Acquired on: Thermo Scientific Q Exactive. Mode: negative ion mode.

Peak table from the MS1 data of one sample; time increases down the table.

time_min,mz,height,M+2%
11.69,212.059,1.6e5,-
11.70,89.043,2.3e5,-
11.70,521.033,1.1e5,-
11.70,123.964,4.7e5,-
11.70,200.020,2.0e5,-
11.71,124.050,5.6e5,-
11.71,271.004,7.9e5,-
11.71,73.029,3.5e5,-
11.71,513.664,1.5e5,-
11.72,116.030,7.7e5,-
11.72,303.158,1.7e5,-
11.72,301.151,2.4e5,-
11.73,121.972,1.8e5,-
11.73,100.030,1.7e5,-
11.74,89.043,3.3e5,-
11.74,135.971,3.2e5,-
11.75,91.031,3.0e5,-
11.75,208.985,2.3e5,-
11.75,181.966,1.5e5,-
11.76,378.149,5.4e5,-
11.77,100.030,2.9e5,-
11.77,248.197,1.1e5,-
11.78,146.966,1.9e5,-
11.78,182.971,1.8e5,-
11.79,292.061,2.6e5,-
11.79,143.023,9.8e4,-
11.79,122.045,2.4e5,-
11.79,378.140,2.2e5,-
11.79,221.161,2.1e5,-
11.80,116.112,4.4e5,-
11.80,366.150,3.5e5,-
11.81,73.029,3.8e5,-
11.81,74.999,3.2e5,-
11.82,122.976,7.8e5,-
11.82,116.111,3.7e5,-
11.82,135.971,3.5e5,-
11.82,173.056,3.5e5,-
11.82,114.936,5.1e5,-
11.82,312.988,9.9e4,-
11.83,185.157,5.1e5,-
11.83,220.950,4.5e5,-
11.83,184.998,4.0e5,-
11.83,116.032,3.5e5,-
11.83,244.977,1.3e5,-
11.83,129.019,1.3e5,-
11.83,74.044,1.1e5,-
11.83,227.067,2.7e5,-
11.83,92.007,2.0e5,-
11.83,222.945,1.4e5,-
11.83,247.948,1.1e5,-
11.83,74.003,1.1e5,-
11.84,140.986,1.2e5,-
11.84,167.021,1.6e5,-
11.85,73.020,2.8e5,-
11.85,518.101,6.0e5,-
11.85,148.051,3.1e5,-
11.85,118.968,1.1e5,-
11.86,73.029,4.0e5,-
11.86,221.156,4.7e5,-
11.86,131.044,4.1e5,-
11.86,171.066,1.2e5,-
11.86,137.986,1.2e5,-
11.87,73.020,2.9e5,-
11.87,102.056,2.2e5,-
11.88,223.056,6.0e5,-
11.88,74.999,4.3e5,-
11.89,184.995,7.7e5,-
11.89,306.040,6.7e5,-
11.89,220.947,5.4e5,-
11.89,114.936,4.6e5,-
11.89,124.991,2.6e5,-
11.89,244.975,2.6e5,-
11.89,222.943,1.9e5,-
11.89,123.004,1.1e5,-
11.89,91.031,6.9e5,-
11.89,73.029,4.0e5,-
11.89,153.059,1.4e5,-
11.90,148.051,4.1e5,-
11.90,83.025,3.5e5,-
11.90,116.112,2.0e5,-
11.91,74.044,2.0e5,-
11.91,223.155,2.0e5,-
11.91,118.081,1.3e5,-
11.91,248.195,1.2e5,-
11.91,117.038,6.0e5,-
11.92,73.020,3.5e5,-
11.92,115.040,3.7e5,-
11.92,114.056,2.3e5,-
11.93,220.946,5.6e5,-
11.94,123.093,1.1e5,-
11.94,83.025,3.8e5,-
11.95,71.013,2.1e5,-
11.95,148.051,5.4e5,-
11.95,117.019,2.3e5,-
11.95,87.009,1.9e5,-
11.95,153.059,1.3e5,-
11.97,128.071,3.0e5,-
11.97,123.091,1.4e5,-
11.98,307.040,1.9e5,-
11.98,149.112,9.8e4,-
